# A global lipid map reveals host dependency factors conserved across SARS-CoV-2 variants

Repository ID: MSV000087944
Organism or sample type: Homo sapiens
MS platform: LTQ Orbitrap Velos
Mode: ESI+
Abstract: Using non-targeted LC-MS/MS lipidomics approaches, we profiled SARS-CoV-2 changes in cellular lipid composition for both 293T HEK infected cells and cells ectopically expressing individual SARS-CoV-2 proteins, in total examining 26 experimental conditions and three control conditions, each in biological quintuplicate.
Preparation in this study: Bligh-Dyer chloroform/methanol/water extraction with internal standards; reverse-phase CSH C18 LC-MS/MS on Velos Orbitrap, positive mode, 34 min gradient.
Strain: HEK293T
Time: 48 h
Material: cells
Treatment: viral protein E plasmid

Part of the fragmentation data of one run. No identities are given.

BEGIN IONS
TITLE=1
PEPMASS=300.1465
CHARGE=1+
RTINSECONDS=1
125.1585 101
139.0748 97
153.0038 142
156.1340 413
169.0600 104
179.2014 266
207.2368 73
227.1461 350
242.2145 378
243.2018 331
258.1603 323
264.3272 440
282.2406 999
283.3147 750
END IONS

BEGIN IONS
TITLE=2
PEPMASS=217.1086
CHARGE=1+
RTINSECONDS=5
111.1060 159
155.1087 746
158.1517 51
159.1415 76
173.1008 999
199.1523 940
END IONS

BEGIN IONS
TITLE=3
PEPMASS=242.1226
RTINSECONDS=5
140.9741 13
159.8911 13
175.8638 12
186.1533 15
186.1682 12
207.1398 33
242.1219 999
END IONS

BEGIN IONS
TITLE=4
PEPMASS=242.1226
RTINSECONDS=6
80.9966 62
88.0267 105
123.1420 92
135.0890 46
141.0179 217
182.1140 282
206.2326 236
207.1498 245
214.1938 132
224.1622 999
225.1255 610
END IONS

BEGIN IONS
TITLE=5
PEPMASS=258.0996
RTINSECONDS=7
102.0173 15
117.9989 19
140.1301 17
195.8027 17
258.0974 999
END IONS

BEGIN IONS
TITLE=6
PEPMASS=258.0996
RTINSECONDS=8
147.1477 999
184.7744 57
223.0293 135
241.2949 285
END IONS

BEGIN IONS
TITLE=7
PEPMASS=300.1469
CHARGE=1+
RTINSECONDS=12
139.1664 69
201.1230 107
226.1252 97
229.2520 108
242.1649 160
244.7796 46
282.3050 902
283.2345 999
END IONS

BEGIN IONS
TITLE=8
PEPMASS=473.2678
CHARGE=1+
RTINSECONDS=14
271.2488 143
328.3432 270
331.0113 205
349.1922 195
351.2182 492
388.3441 425
390.0509 315
391.1911 412
413.1518 459
415.1591 999
423.1793 192
429.1069 154
438.0160 197
456.5212 262
END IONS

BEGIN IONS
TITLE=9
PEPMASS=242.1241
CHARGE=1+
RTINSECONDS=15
94.0101 12
133.9788 13
149.1100 14
180.8904 13
199.8076 13
224.1675 15
242.1222 999
END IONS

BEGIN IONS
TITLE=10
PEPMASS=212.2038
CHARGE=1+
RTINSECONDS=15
72.0826 999
86.0393 536
122.1129 59
138.1281 42
155.1955 141
170.1172 90
176.1923 119
178.1497 301
179.1226 134
195.2484 630
END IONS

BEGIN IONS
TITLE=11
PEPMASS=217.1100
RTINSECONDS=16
129.0410 115
130.1297 83
143.0778 65
155.0626 392
157.1113 51
161.1389 201
173.0943 999
199.1010 427
END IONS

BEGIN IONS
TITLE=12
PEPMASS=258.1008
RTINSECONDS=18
145.0260 18
196.7859 26
221.8587 22
243.2725 20
246.0093 23
258.0972 999
END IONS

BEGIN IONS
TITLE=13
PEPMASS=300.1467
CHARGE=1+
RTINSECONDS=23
167.9411 55
199.0895 46
227.2666 69
268.3287 226
273.3444 89
281.2369 40
282.3422 327
283.2804 999
END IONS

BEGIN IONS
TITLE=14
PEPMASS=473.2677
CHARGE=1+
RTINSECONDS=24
137.1465 202
171.0382 440
251.2125 233
267.0098 412
281.2529 185
321.0977 161
341.3555 185
389.2594 174
391.1268 561
407.4259 348
408.9335 133
415.0724 136
454.4425 336
455.4124 999
END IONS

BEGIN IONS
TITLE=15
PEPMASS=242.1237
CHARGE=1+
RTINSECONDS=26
102.1069 102
142.0839 212
208.1824 414
223.1740 164
224.2451 884
225.2107 999
END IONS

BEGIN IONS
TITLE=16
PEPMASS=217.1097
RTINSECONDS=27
111.1360 126
122.1510 98
129.0678 93
143.0882 75
155.0798 999
158.0165 82
173.1279 720
175.0840 43
199.1338 677
200.2418 119
END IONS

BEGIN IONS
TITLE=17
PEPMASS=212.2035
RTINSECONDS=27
136.1093 987
138.1580 391
141.1092 186
150.0824 229
150.9986 158
152.1855 416
153.1680 170
166.0877 55
180.8928 109
194.1610 692
195.2491 999
END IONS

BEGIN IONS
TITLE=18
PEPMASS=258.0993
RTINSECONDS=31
98.1289 18
133.9008 18
142.8992 23
160.1839 23
189.1771 19
258.0976 999
END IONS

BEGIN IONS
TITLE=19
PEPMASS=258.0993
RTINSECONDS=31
109.0127 363
142.1254 74
143.0946 72
224.0097 148
239.2721 47
240.1311 999
240.9961 234
END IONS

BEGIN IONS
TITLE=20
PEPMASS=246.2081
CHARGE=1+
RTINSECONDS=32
88.0698 458
158.1611 999
187.1374 852
205.0258 89
END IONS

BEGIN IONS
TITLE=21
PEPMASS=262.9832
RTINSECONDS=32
67.0852 49
101.0050 43
105.0361 189
109.0917 62
121.0046 233
145.0700 55
202.1660 70
203.2105 83
205.1145 41
228.1159 42
245.1759 999
END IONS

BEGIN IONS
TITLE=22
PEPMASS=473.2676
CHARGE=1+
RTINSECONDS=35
220.9254 179
239.1708 159
365.2722 382
390.8921 368
391.9345 534
413.0210 332
414.3476 157
415.3656 263
417.3867 529
428.9968 228
438.2910 135
446.0112 270
454.3607 610
455.5315 999
END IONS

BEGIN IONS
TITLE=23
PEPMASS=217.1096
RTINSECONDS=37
111.1472 100
125.1069 110
129.0505 193
142.9993 43
155.0396 702
158.1737 234
159.1650 68
171.2170 46
173.0916 836
199.0545 999
200.0114 56
END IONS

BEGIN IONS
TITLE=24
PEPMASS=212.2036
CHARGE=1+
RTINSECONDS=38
136.1011 996
138.1709 185
140.1300 578
143.1541 80
153.0661 252
167.0338 241
178.1788 439
194.1942 999
194.8543 194
END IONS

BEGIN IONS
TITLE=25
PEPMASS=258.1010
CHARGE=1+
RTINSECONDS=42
95.8670 15
182.1371 17
213.7669 18
229.7891 17
240.2775 19
244.0252 18
258.0973 999
END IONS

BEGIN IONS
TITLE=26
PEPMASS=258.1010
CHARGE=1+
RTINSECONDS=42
137.1599 133
142.0631 54
154.1788 122
198.2224 152
215.9937 356
241.1636 999
END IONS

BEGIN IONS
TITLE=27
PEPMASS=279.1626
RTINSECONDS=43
109.1225 74
120.0117 42
135.0271 144
149.0938 464
155.1245 101
177.0920 68
197.1260 127
204.0409 325
205.0823 999
220.1340 42
221.1143 74
END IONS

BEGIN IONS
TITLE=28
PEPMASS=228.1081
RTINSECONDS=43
168.0353 33
191.0848 34
213.7916 36
226.1866 47
228.1066 999
END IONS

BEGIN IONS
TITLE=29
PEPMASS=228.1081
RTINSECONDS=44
96.0576 270
97.0556 55
106.0339 91
156.1884 306
169.1626 999
182.1289 291
184.1499 169
192.2038 160
196.2391 196
210.1552 994
END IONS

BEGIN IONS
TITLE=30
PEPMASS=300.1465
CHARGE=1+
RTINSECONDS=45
83.1043 42
97.0419 56
111.1441 78
214.1763 189
240.1366 232
241.0544 304
252.1884 153
253.1600 97
258.1846 46
265.3050 55
282.2985 560
283.2244 999
END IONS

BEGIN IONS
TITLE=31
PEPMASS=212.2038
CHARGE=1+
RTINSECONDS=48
100.1166 186
140.0624 999
150.1990 290
165.9730 419
170.1639 386
180.2271 122
END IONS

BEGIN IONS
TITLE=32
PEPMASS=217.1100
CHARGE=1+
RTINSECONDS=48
88.9504 127
109.1419 56
129.1414 143
155.1097 764
158.0176 56
173.1628 935
199.1655 999
END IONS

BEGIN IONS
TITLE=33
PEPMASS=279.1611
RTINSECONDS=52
136.8825 929
154.8477 984
234.0552 999
END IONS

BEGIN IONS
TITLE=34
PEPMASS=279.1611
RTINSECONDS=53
80.9588 71
125.1409 51
144.9157 66
149.0133 430
163.0500 120
165.1087 42
167.0766 66
205.0241 999
221.0171 66
243.1266 91
247.1794 59
261.1906 340
END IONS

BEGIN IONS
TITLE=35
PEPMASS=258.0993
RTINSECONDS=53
100.0664 18
141.1703 18
258.0974 999
END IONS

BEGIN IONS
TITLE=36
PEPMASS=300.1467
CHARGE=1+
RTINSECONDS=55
108.1433 92
124.1654 70
201.2486 111
239.2132 48
257.2933 86
258.2521 135
282.2876 999
283.2841 755
END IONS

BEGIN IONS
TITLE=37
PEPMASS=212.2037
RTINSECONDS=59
70.0315 44
72.0502 999
124.1448 102
135.9176 303
138.1552 134
140.0333 200
152.1872 99
153.1601 372
170.2065 59
180.1936 197
END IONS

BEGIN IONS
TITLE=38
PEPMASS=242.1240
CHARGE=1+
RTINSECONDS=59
138.8212 239
171.1984 237
182.1321 111
186.0827 145
197.1953 178
224.2641 999
END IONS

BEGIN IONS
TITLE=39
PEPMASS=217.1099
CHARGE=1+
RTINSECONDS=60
129.0186 190
143.1628 135
155.0360 712
157.9371 104
173.1235 999
183.1660 167
199.0721 749
END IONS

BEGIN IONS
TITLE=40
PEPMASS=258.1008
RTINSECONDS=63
111.9032 17
153.0551 17
170.1477 18
258.0976 999
END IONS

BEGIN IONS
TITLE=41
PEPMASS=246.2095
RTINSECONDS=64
98.0563 184
211.1308 355
229.2602 999
END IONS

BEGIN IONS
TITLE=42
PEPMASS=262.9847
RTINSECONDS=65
105.0555 521
132.0460 201
163.1673 149
175.1579 96
180.9519 162
203.1466 302
204.0941 194
245.2562 999
END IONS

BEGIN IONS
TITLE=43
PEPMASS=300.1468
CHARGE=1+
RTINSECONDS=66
199.0493 74
240.2660 204
241.2083 353
254.2026 126
282.1212 723
283.2260 999
END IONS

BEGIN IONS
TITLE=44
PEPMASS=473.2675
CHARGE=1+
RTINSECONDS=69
124.1388 136
195.1446 224
255.2790 272
325.2266 158
381.2499 244
388.1960 287
390.9199 546
395.2768 94
409.3564 75
413.3719 457
415.3725 999
417.2714 451
429.7722 141
442.5272 105
END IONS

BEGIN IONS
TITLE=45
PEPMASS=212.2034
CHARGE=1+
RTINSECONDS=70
108.0275 70
117.9627 133
125.0689 147
136.1472 708
141.1367 62
152.1593 359
153.1714 297
179.1459 999
184.0823 125
END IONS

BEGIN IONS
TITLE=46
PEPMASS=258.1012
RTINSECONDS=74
243.0642 19
258.0975 999
END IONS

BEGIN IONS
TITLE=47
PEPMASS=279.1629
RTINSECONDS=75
140.0953 271
154.1729 281
207.7606 272
220.9728 999
238.1707 311
248.1404 296
272.2130 326
END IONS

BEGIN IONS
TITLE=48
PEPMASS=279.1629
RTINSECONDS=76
149.0206 336
151.1682 105
167.0244 218
181.0710 73
205.1449 999
209.1143 152
219.1354 59
221.0440 175
235.2142 189
251.1718 81
261.1563 380
END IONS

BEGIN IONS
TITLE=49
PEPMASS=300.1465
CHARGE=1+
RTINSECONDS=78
111.1235 188
113.9533 61
129.1049 68
195.1402 292
199.2422 76
215.1960 42
225.2536 123
243.2368 168
268.3127 999
269.2927 353
283.2476 542
284.2207 299
END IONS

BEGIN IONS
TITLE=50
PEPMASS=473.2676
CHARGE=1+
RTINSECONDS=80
267.1862 246
271.1432 157
287.1117 161
311.0700 338
339.2922 251
355.9753 194
357.2044 442
385.3051 302
391.1803 999
397.3098 495
405.0356 360
415.0629 428
455.5441 259
457.3811 383
END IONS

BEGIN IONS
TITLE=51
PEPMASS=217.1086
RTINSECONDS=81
110.9249 141
129.0958 185
143.0676 82
155.1630 605
159.1244 48
173.1725 999
176.0490 147
199.0634 565
200.1572 93
END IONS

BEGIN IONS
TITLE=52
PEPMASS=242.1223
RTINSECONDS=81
182.9721 15
207.1404 17
242.1221 999
END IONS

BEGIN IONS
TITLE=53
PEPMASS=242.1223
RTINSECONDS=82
156.1526 155
181.1454 51
196.0836 84
205.8484 74
207.2386 107
210.1661 98
213.2551 84
214.1834 142
224.1863 811
225.2304 999
END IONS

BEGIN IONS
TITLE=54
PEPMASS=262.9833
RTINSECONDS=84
105.0461 999
121.0612 194
149.1005 288
165.1674 427
181.0150 91
207.2015 55
234.2386 623
END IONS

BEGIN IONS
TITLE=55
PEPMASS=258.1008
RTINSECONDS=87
148.9601 27
175.1555 27
225.7929 23
258.0973 999
END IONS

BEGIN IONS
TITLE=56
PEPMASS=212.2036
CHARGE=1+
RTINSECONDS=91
58.0886 120
72.0570 370
136.1433 999
138.0881 119
152.1783 96
153.1451 868
169.2146 58
195.2251 874
END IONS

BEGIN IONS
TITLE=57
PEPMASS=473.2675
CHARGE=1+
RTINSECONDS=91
248.2337 208
271.2852 90
311.2780 62
325.2011 49
357.3943 135
367.1853 99
387.8954 160
389.9373 119
391.0419 999
401.2944 164
415.1166 779
432.4044 100
455.0566 458
456.3958 499
END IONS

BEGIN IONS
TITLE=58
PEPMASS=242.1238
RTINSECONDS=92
127.1673 141
132.1669 85
142.1895 75
150.0799 67
182.1322 357
205.0212 64
206.9124 262
214.2618 131
225.2352 999
END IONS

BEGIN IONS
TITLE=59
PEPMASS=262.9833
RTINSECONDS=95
105.0541 999
159.1136 344
175.2086 151
203.0446 93
205.2594 546
207.2297 229
245.2690 332
END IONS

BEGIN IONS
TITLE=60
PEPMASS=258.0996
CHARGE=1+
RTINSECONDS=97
119.9024 24
126.0816 26
128.1046 25
186.0597 27
258.0973 999
END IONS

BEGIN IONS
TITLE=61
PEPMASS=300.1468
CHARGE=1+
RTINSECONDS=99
109.1294 134
111.0212 115
114.0154 165
156.8047 73
167.1584 139
194.9731 103
225.2575 478
239.1750 59
243.2386 89
246.2146 106
254.2447 448
272.1191 105
282.3038 999
283.2376 830
END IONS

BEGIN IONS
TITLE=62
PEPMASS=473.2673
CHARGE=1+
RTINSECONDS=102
267.0793 235
357.2756 273
369.1873 91
370.4379 178
388.3361 999
391.0858 195
392.0276 465
412.7849 125
415.2336 534
427.2668 92
429.1902 91
431.2870 104
455.1684 280
456.4494 401
END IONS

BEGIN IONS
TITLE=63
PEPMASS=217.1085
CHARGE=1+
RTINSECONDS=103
85.0628 122
131.1455 76
155.0736 641
158.9862 81
173.0562 999
175.9863 44
199.1161 653
END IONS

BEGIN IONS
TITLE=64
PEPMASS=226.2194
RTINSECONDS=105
86.0353 592
136.1456 611
138.1389 72
141.0834 102
148.0910 124
150.1347 999
155.1664 89
156.2053 68
166.1649 432
167.1328 692
181.1356 46
191.1316 93
194.2293 124
208.2198 958
END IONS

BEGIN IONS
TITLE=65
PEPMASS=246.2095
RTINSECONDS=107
138.0793 192
186.1237 49
188.9317 189
228.1980 999
229.2539 147
231.1462 160
END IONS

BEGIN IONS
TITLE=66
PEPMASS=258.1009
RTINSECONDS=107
117.0547 18
117.9960 22
127.9341 18
158.0122 18
214.1232 18
258.0975 999
END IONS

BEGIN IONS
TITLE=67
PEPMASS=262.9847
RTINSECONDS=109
104.9549 170
110.0864 78
132.1567 70
137.1009 161
148.8969 149
165.0829 185
181.0678 644
214.2425 148
231.1854 110
234.2037 110
245.2230 999
END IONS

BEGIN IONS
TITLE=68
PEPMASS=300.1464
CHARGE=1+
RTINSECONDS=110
97.0439 327
100.1151 209
114.0415 124
151.1460 132
197.2167 134
224.8278 199
225.9143 169
241.2509 73
242.1173 497
258.2955 175
265.1631 131
272.1133 217
282.2908 789
283.2658 999
END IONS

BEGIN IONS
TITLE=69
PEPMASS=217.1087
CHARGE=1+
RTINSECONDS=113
111.0451 116
155.0712 382
173.0817 241
199.0972 29
217.1081 999
END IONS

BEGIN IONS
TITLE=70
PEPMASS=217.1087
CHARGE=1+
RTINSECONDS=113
69.0148 71
129.0672 168
155.0980 349
158.0278 96
173.0711 999
176.0000 58
199.1799 504
END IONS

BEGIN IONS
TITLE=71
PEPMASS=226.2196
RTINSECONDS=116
86.0709 309
145.0784 340
154.0703 66
190.1473 74
208.1839 999
209.2205 185
END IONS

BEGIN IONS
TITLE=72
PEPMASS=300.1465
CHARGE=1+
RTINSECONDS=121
129.1195 416
179.1730 87
193.0944 89
199.2001 344
200.0421 80
211.0356 227
226.2215 217
240.9840 144
242.1891 184
255.0927 170
268.3223 999
269.2341 102
281.2396 416
283.2783 639
END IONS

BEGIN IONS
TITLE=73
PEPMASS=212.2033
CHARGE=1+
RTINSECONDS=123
86.0992 359
136.1253 999
150.0775 63
169.2032 389
180.2152 171
195.2463 848
END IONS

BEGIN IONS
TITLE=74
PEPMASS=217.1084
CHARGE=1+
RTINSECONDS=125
111.0882 159
155.1840 999
156.8999 45
173.1555 555
199.1807 642
END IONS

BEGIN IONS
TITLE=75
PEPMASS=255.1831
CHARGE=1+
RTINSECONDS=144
94.8556 67
113.9474 93
155.1348 767
165.1719 110
177.0590 76
185.1890 155
195.1075 114
199.2445 114
201.2572 210
219.2065 165
223.1527 133
228.2407 73
237.1551 999
247.1135 127
END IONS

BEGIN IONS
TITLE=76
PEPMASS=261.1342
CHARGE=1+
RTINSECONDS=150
59.0245 204
112.0667 223
121.0735 140
163.2111 385
176.2091 415
179.0027 122
200.0941 407
203.0090 279
232.2762 179
243.2079 999
END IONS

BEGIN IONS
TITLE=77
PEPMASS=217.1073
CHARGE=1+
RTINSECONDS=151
111.0889 219
128.9670 152
155.1594 999
158.1423 131
173.2263 803
199.1851 555
END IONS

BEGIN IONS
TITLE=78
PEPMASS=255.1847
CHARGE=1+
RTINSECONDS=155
99.0251 54
113.1066 107
123.1479 62
125.1012 90
155.1360 314
163.1786 43
169.0144 70
170.0724 86
173.0024 294
186.9647 999
194.1629 215
199.1458 125
219.1575 93
237.1414 447
END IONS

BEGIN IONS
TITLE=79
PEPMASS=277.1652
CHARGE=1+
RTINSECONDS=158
121.1091 434
127.1443 104
133.1149 60
139.0126 108
157.1112 271
163.0103 141
203.1224 999
219.1055 215
228.2564 230
233.2285 165
241.1486 344
245.1492 164
248.0588 545
259.0821 170
END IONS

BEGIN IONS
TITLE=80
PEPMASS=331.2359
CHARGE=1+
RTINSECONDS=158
185.1360 999
187.1386 109
199.1205 159
256.1996 91
END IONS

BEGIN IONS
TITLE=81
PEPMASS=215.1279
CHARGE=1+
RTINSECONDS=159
145.1882 81
159.2097 421
183.1766 722
197.1867 999
END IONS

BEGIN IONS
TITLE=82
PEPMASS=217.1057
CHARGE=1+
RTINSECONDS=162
72.0784 79
83.0521 56
111.1450 190
142.1228 86
146.1858 47
147.1636 117
154.1691 45
155.0999 999
173.1218 719
199.2284 941
END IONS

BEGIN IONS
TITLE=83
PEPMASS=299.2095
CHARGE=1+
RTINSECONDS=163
155.1256 140
198.1768 999
199.2333 93
210.2218 49
255.1177 85
256.2990 133
267.2384 156
268.2917 80
282.2591 91
END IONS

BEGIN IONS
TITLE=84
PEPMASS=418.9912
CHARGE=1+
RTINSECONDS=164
90.9773 87
104.9928 908
172.9807 207
186.9965 999
254.9845 60
269.0005 65
END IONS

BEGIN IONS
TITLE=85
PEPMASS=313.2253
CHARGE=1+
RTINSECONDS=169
169.1333 185
171.1122 237
195.1398 41
199.1918 138
201.1596 999
238.2664 62
252.2054 148
257.2435 42
268.1833 142
285.1791 123
295.2455 52
END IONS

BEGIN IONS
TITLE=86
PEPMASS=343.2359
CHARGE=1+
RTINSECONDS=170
116.0494 44
199.1656 135
201.1270 999
282.2272 229
END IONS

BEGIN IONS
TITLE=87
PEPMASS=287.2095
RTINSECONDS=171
74.9818 97
113.0796 131
121.0789 95
170.1729 124
177.0834 440
177.8188 103
184.1322 999
187.0896 189
217.1749 213
227.2416 106
228.1868 258
255.2163 914
269.2562 895
270.3040 383
END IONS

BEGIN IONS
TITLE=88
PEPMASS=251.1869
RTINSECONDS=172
117.0916 100
118.9041 44
128.9542 999
144.9102 66
END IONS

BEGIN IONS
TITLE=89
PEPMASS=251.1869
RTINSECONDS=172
109.1459 47
117.0170 999
128.9547 424
135.0391 227
154.1475 44
162.1613 40
175.1638 910
193.1370 147
215.2303 184
233.1894 377
END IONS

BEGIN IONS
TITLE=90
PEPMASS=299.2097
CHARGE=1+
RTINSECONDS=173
136.8419 13
153.1039 17
155.1188 196
189.1081 15
198.1612 284
199.1426 16
210.1621 31
223.8185 15
256.1681 15
268.2658 45
299.2096 999
END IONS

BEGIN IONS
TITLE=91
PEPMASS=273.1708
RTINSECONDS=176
83.0382 206
99.0491 799
105.1459 100
173.1576 544
183.1051 404
185.1141 119
191.0374 999
199.2436 861
215.1861 858
229.1370 416
231.2002 723
241.1988 515
244.1925 390
256.2393 421
END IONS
